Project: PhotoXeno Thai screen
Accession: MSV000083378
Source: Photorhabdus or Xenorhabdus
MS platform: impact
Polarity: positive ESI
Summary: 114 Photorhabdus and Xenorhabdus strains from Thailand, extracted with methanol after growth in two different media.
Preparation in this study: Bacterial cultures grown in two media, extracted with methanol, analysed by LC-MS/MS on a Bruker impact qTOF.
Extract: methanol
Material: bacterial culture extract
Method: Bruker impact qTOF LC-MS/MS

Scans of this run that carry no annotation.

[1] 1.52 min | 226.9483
Product m/z, rel_int
158.9629, 100
139.0594, 40
117.0539, 21
112.1092, 17
140.1600, 14
128.0765, 13
183.0853, 11
223.1545, 11
107.0699, 10
138.0550, 10

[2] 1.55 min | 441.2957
Product m/z, rel_int
169.1334, 100
227.1024, 56
197.1288, 56
230.1139, 34
326.1710, 30
244.1294, 29
116.0699, 27
249.0611, 27
441.2960, 19
245.1127, 14

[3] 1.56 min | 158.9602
Product m/z, rel_int
115.0531, 100
117.0567, 95
130.0648, 86
132.0798, 36
116.0501, 28
142.0643, 24
105.0662, 21
118.0598, 19
130.0857, 15
141.0562, 13

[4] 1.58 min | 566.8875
Product m/z, rel_int
249.0606, 100
226.9513, 61
158.9647, 27
250.0647, 19
283.1069, 17
204.0612, 15
298.1152, 11
303.0960, 11
175.0340, 10
251.1401, 9

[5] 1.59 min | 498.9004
Product m/z, rel_int
187.1075, 100
298.1166, 89
226.9513, 45
249.0618, 40
230.1134, 30
158.9641, 27
217.0770, 18
264.1322, 18
204.0614, 11
244.0934, 10

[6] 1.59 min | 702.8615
Product m/z, rel_int
249.0600, 100
441.2948, 43
226.9528, 32
175.0340, 25
250.0654, 17
442.3005, 17
264.1336, 16
204.0621, 16
187.1059, 15
463.2197, 14

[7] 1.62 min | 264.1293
Product m/z, rel_int
107.0477, 100
136.0755, 32
130.0486, 30
132.1014, 17
198.1132, 13
113.0689, 13
154.0720, 12
102.0534, 11
142.0499, 11
110.0699, 11

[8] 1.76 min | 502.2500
Product m/z, rel_int
187.1076, 100
261.1446, 24
132.1013, 24
217.0816, 12
199.0704, 12
243.1336, 12
102.0535, 10
225.1235, 9
197.1280, 8
298.1381, 8

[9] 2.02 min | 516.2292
Product m/z, rel_int
261.1232, 100
302.1348, 81
261.1433, 41
155.0806, 25
132.1014, 24
259.1109, 20
136.0745, 17
187.1089, 10
244.1257, 8
120.0795, 8

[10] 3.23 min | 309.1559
Product m/z, rel_int
227.0844, 100
171.0587, 62
120.0797, 49
102.0361, 48
181.0972, 41
129.1018, 30
125.0703, 26
158.0963, 21
130.0860, 14
199.0536, 14

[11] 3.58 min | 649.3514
Product m/z, rel_int
640.8398, 100
641.3408, 59
314.1713, 56
649.3516, 25
641.8430, 21
227.1389, 18
618.8436, 18
634.3549, 12
619.3469, 11
339.2025, 10

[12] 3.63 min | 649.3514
Product m/z, rel_int
640.8392, 100
641.3400, 60
649.3524, 28
314.1714, 26
641.8419, 21
227.1388, 16
618.8440, 15
619.3462, 10
642.3417, 7
298.1765, 7

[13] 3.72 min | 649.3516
Product m/z, rel_int
640.8393, 100
641.3407, 62
649.3524, 29
641.8419, 23
618.8443, 14
314.1714, 13
227.1393, 12
619.3459, 10
298.1766, 6
642.3433, 6

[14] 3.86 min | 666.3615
Product m/z, rel_int
203.1025, 100
435.2244, 38
463.2179, 37
366.1670, 30
300.1564, 27
136.0748, 22
350.1350, 18
436.2260, 14
229.1186, 13
663.3228, 12

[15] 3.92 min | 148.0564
Product m/z, rel_int
103.0531, 100
118.0637, 18
146.0579, 15
128.0464, 14
117.0555, 12
105.0442, 11
145.0770, 11
104.0570, 10
131.0517, 9
114.9115, 9

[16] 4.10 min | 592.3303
Product m/z, rel_int
583.8181, 100
584.3198, 53
584.8210, 17
592.3315, 15
227.1391, 13
561.8229, 10
562.3249, 6
298.1756, 5
585.3229, 5
365.2240, 4

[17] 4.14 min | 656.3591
Product m/z, rel_int
314.1710, 100
652.3655, 83
653.3677, 40
315.1745, 21
339.2021, 15
647.8474, 15
634.3557, 14
648.3477, 11
217.1185, 11
635.3559, 8

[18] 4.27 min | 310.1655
Product m/z, rel_int
244.1656, 100
104.0516, 90
147.1123, 28
217.1337, 24
129.1015, 18
120.0799, 14
130.0857, 12
245.1687, 12
226.1552, 11
245.1288, 10

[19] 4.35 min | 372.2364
Product m/z, rel_int
372.2378, 100
279.1980, 32
279.6995, 8
188.0706, 7
159.0917, 5
126.1019, 3
205.0971, 3
230.1651, 3
342.7140, 2
256.2131, 2

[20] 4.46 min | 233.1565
Product m/z, rel_int
183.1134, 100
187.0861, 27
159.0916, 26
132.0805, 21
184.1160, 20
155.1169, 16
127.0854, 13
126.1022, 13
231.1705, 12
98.0218, 12

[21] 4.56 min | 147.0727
Product m/z, rel_int
103.0526, 100
115.0530, 25
131.0513, 21
142.0546, 19
120.9990, 18
144.0441, 18
128.0502, 17
128.0332, 16
106.0690, 14
100.1091, 12

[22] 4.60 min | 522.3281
Product m/z, rel_int
413.2396, 100
211.1443, 80
379.2464, 72
183.1490, 65
379.7476, 34
316.1861, 31
126.0536, 19
213.1233, 17
286.2056, 16
98.0587, 14

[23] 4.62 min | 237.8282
Product m/z, rel_int
159.0916, 100
188.0709, 59
130.0645, 43
157.1078, 30
112.0860, 30
237.8311, 25
132.0803, 25
146.0592, 19
115.0850, 17
126.1016, 16

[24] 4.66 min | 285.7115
Product m/z, rel_int
110.0700, 100
116.0696, 76
223.1552, 40
251.1509, 26
178.1338, 16
285.7131, 14
224.1580, 7
211.1445, 7
138.0664, 6
183.1494, 6

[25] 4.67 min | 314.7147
Product m/z, rel_int
114.0902, 100
142.0858, 70
213.1600, 30
188.1758, 17
185.1646, 14
196.1336, 7
115.0934, 7
150.1290, 6
143.0887, 5
301.2602, 5

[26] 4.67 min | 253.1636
Product m/z, rel_int
188.0706, 100
130.0643, 88
237.8311, 68
159.0918, 61
126.1017, 42
188.1507, 36
112.0858, 32
146.0595, 32
170.0601, 32
221.1599, 30

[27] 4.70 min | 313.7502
Product m/z, rel_int
114.0902, 100
142.0856, 96
213.1599, 46
188.1758, 27
185.1649, 20
313.7521, 12
301.2599, 10
196.1331, 8
220.1676, 7
143.0889, 7

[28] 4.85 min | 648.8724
Product m/z, rel_int
427.2550, 100
640.3606, 22
640.8607, 15
227.1391, 6
648.8724, 6
200.1401, 6
641.3618, 6
330.2033, 6
228.1353, 6
308.1969, 5

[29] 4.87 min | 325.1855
Product m/z, rel_int
114.0903, 100
142.0859, 35
115.0936, 18
171.1494, 14
185.1643, 9
213.1620, 8
120.0792, 6
230.1978, 6
143.0887, 6
150.1287, 6

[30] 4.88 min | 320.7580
Product m/z, rel_int
142.0856, 100
114.0903, 95
213.1598, 48
202.1913, 32
185.1650, 25
320.7599, 24
315.2752, 15
103.1216, 12
196.1333, 8
143.0889, 7

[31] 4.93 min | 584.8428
Product m/z, rel_int
576.3312, 100
576.8326, 54
577.3345, 19
584.8441, 14
227.1391, 12
554.3342, 12
326.1714, 8
298.1760, 7
263.1383, 7
554.8383, 5

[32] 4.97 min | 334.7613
Product m/z, rel_int
114.0902, 100
142.0856, 86
213.1607, 50
326.2450, 47
185.1649, 44
334.7631, 19
230.1977, 16
327.2487, 8
115.0933, 6
143.0890, 6

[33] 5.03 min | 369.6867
Product m/z, rel_int
230.1138, 100
213.0867, 52
120.0800, 41
155.0812, 39
337.2242, 28
183.1497, 25
133.0601, 22
116.0699, 18
365.2173, 17
302.1507, 15

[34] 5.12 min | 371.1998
Product m/z, rel_int
229.1549, 100
120.0799, 81
217.1340, 13
155.0810, 10
245.1290, 9
183.1490, 8
116.0703, 7
127.0857, 5
103.0530, 4
230.1133, 4

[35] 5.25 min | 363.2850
Product m/z, rel_int
142.0858, 100
114.0902, 76
326.2441, 72
213.1600, 65
363.2866, 44
188.1757, 40
185.1649, 34
327.2467, 11
316.1658, 9
227.1754, 7

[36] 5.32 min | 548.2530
Product m/z, rel_int
326.2077, 100
229.1547, 42
200.1395, 15
228.1341, 6
325.1864, 3
183.1129, 3
126.0544, 3
155.1179, 2

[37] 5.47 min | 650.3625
Product m/z, rel_int
326.2066, 100
361.1951, 94
641.8522, 88
360.1938, 57
273.0862, 55
425.2754, 51
642.3521, 51
229.1551, 50
650.3608, 36
642.8452, 36

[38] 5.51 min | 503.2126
Product m/z, rel_int
229.0972, 100
184.0759, 47
183.0914, 12
230.1008, 11
130.0644, 10
188.0707, 7
185.0790, 5
503.2144, 5
283.1445, 4
257.0924, 3

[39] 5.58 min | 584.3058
Product m/z, rel_int
244.1294, 100
229.1544, 81
360.1910, 20
331.1753, 18
212.1029, 17
116.0693, 16
359.1712, 15
245.1319, 11
584.3036, 11
215.1386, 10

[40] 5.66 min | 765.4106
Product m/z, rel_int
555.3129, 100
229.1554, 49
556.3168, 26
211.1435, 18
409.2458, 16
248.1246, 16
183.1494, 14
308.1964, 13
326.2081, 12
458.2614, 9

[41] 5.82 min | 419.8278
Product m/z, rel_int
250.1441, 100
232.1334, 48
407.1818, 34
215.1070, 19
408.1658, 15
390.1548, 11
233.1178, 11
326.2439, 10
274.0713, 5
176.0564, 5

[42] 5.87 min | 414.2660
Product m/z, rel_int
414.2668, 100
321.2272, 22
321.7286, 7
159.0918, 6
188.0710, 6
205.0978, 3
265.1870, 3
116.0696, 2
126.1023, 2
211.1087, 1

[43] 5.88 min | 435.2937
Product m/z, rel_int
413.2776, 100
413.7790, 43
435.2950, 33
143.1172, 24
171.1128, 22
320.2378, 20
414.2796, 13
320.7395, 9
185.1651, 8
213.1598, 7

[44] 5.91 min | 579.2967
Product m/z, rel_int
326.2075, 100
229.1551, 46
327.2115, 24
116.0702, 22
302.1493, 20
226.1562, 11
254.1513, 9
244.1287, 7
303.1531, 7
407.1802, 6

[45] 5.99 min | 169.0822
Product m/z, rel_int
126.0304, 100
169.0860, 68
120.0794, 60
127.0383, 37
105.0695, 34
103.0531, 33
98.0339, 13
109.0274, 13
113.0285, 13
95.0844, 11

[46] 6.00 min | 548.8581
Product m/z, rel_int
548.8584, 100
229.1545, 68
326.2088, 41
116.0696, 33
388.2561, 18
211.1434, 13
379.2458, 13
244.1314, 13
185.1282, 10
312.1936, 9

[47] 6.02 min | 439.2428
Product m/z, rel_int
388.7199, 100
439.2438, 98
116.0695, 92
326.2443, 79
229.1546, 51
360.1915, 46
382.1733, 30
169.1332, 28
326.2090, 24
213.1597, 23

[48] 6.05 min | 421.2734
Product m/z, rel_int
421.2744, 100
328.2350, 20
328.7361, 7
188.0708, 4
272.1945, 3
159.0918, 3
255.1820, 2
149.0231, 2
250.1444, 2
238.1554, 2

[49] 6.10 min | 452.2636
Product m/z, rel_int
430.2701, 100
430.7711, 65
116.0697, 51
326.2426, 39
229.1546, 28
337.2302, 19
452.2650, 18
431.2714, 16
215.1396, 14
185.1646, 14

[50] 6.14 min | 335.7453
Product m/z, rel_int
171.1492, 100
260.1971, 80
147.1123, 74
185.1650, 67
213.1597, 57
199.1440, 47
129.1016, 33
130.0856, 29
261.2003, 12
312.2289, 12

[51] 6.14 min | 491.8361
Product m/z, rel_int
491.8375, 100
185.1286, 42
388.2553, 16
284.1969, 15
256.2020, 11
275.1713, 10
383.2650, 8
258.1440, 7
487.3233, 7
213.1597, 6

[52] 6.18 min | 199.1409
Product m/z, rel_int
142.1587, 100
98.0586, 34
169.1325, 22
154.0736, 21
182.0816, 17
143.1620, 15
153.0643, 12
181.0766, 12
124.1111, 10
144.0429, 10

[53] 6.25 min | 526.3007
Product m/z, rel_int
215.1392, 100
227.1544, 91
312.1712, 85
171.0915, 71
395.2281, 71
526.3026, 63
413.2171, 53
229.1550, 34
158.0832, 30
181.0979, 24

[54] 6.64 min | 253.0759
Product m/z, rel_int
120.0796, 100
241.0628, 42
134.9541, 41
199.0501, 27
112.0847, 26
229.0958, 25
162.0568, 22
103.0524, 18
170.0116, 18
242.0711, 18

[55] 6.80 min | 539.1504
Product m/z, rel_int
134.0265, 100
290.0845, 56
318.0795, 34
136.0418, 32
300.0689, 31
360.1265, 29
362.1425, 27
272.0738, 21
238.0871, 20
229.1231, 20

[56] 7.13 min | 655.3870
Product m/z, rel_int
339.1909, 100
116.0703, 39
229.1545, 27
340.1928, 22
360.1895, 22
183.1467, 19
326.2080, 17
230.1127, 16
213.1241, 15
120.0788, 15

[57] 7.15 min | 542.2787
Product m/z, rel_int
116.0694, 100
136.0750, 60
183.1492, 39
284.1606, 35
485.7387, 33
437.2162, 27
528.2833, 27
213.0864, 27
528.7814, 25
229.1548, 25

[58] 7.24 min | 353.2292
Product m/z, rel_int
353.2289, 100
116.0703, 30
150.9980, 24
126.1253, 16
109.0995, 16
184.0735, 15
244.0835, 15
96.0801, 14
351.2156, 14
129.1010, 13

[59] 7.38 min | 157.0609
Product m/z, rel_int
128.0614, 100
115.0533, 24
155.0601, 24
117.0681, 15
127.0525, 15
129.0663, 12
102.0451, 7
103.0528, 6
143.0704, 5
144.0776, 5

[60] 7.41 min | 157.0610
Product m/z, rel_int
128.0611, 100
155.0609, 24
129.0679, 21
115.0527, 15
127.0521, 11
117.0681, 9
144.0809, 7
102.0443, 6
103.0519, 5
126.0407, 5

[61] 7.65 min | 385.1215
Product m/z, rel_int
136.9737, 100
385.1222, 42
243.1946, 42
230.9600, 28
214.9874, 25
154.9847, 22
248.9755, 16
341.1292, 13
147.0249, 11
134.9545, 9

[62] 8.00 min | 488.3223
Product m/z, rel_int
135.0909, 100
213.1604, 20
185.1659, 16
276.1699, 14
248.1763, 12
185.1289, 10
118.0632, 9
106.0646, 8
126.0535, 7
186.1685, 6

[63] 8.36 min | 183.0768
Product m/z, rel_int
115.0535, 100
155.0845, 96
153.0698, 87
128.0611, 76
165.0696, 74
155.0594, 58
129.0693, 45
152.0611, 44
127.0525, 37
154.0756, 25

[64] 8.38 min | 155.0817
Product m/z, rel_int
128.0615, 100
115.0536, 75
153.0682, 52
127.0533, 38
129.0691, 35
152.0620, 26
116.0579, 12
151.0529, 10
130.0719, 10
145.0649, 7

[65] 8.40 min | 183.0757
Product m/z, rel_int
165.0699, 100
128.0607, 83
153.0690, 57
155.0850, 57
115.0537, 54
129.0683, 54
127.0525, 32
152.0624, 24
154.0760, 24
155.0599, 24

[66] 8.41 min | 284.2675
Product m/z, rel_int
220.0880, 100
192.0941, 90
191.0853, 88
115.0529, 51
270.0507, 33
203.0865, 29
202.0778, 29
190.0786, 28
235.1128, 28
267.2436, 26

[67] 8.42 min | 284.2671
Product m/z, rel_int
220.0881, 100
270.0521, 95
192.0920, 84
203.0842, 52
191.0851, 41
214.2186, 37
205.0992, 30
212.0476, 29
241.0490, 25
190.0779, 24

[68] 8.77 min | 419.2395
Product m/z, rel_int
149.0224, 100
419.2425, 61
213.0932, 52
119.0833, 39
255.1392, 23
274.1125, 21
292.1270, 20
283.1172, 17
115.0503, 16
284.1209, 16

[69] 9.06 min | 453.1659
Product m/z, rel_int
453.1661, 100
283.2305, 16
119.0840, 13
135.0777, 12
136.0638, 9
199.0245, 9
133.0818, 9
210.9176, 8
102.0554, 8
434.1575, 8

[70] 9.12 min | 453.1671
Product m/z, rel_int
453.1659, 100
132.9478, 22
120.0857, 20
291.1090, 18
241.1188, 17
296.8321, 17
390.6780, 17
208.1258, 16
196.0089, 15
315.1215, 15

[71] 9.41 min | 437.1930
Product m/z, rel_int
437.1939, 100
297.2424, 20
303.1206, 12
298.2471, 4
266.2460, 3
259.0933, 2
304.1291, 2
155.0082, 1
121.1012, 1
267.2560, 1

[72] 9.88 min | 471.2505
Product m/z, rel_int
431.2173, 100
311.2597, 24
432.2211, 18
413.2064, 14
195.0035, 8
120.9659, 6
312.2588, 5
145.9964, 4
447.1839, 4
351.2493, 3

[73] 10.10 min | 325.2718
Product m/z, rel_int
234.1312, 100
287.6965, 52
281.1603, 48
313.6749, 48
266.2837, 42
152.9469, 38
171.0420, 38
182.1548, 33
168.0789, 31
126.1008, 29

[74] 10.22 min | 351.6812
Product m/z, rel_int
321.6818, 100
312.6765, 74
330.6874, 41
322.1838, 40
313.1760, 18
187.0840, 16
331.1898, 15
303.6714, 14
196.0867, 13
256.1351, 11

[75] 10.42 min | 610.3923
Product m/z, rel_int
610.3933, 100
608.3781, 13
582.3975, 2
583.4055, 1
469.3234, 1
320.2294, 1
254.9710, 1
220.0544, 1

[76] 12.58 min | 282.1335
Product m/z, rel_int
252.1264, 100
222.1156, 77
207.0919, 41
215.1068, 34
223.1214, 23
231.1202, 22
214.0997, 22
229.1235, 21
243.1206, 17
200.0840, 15

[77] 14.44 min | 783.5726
Product m/z, rel_int
393.2972, 100
413.2659, 53
394.3006, 21
414.2695, 11
301.1413, 4
395.3032, 3
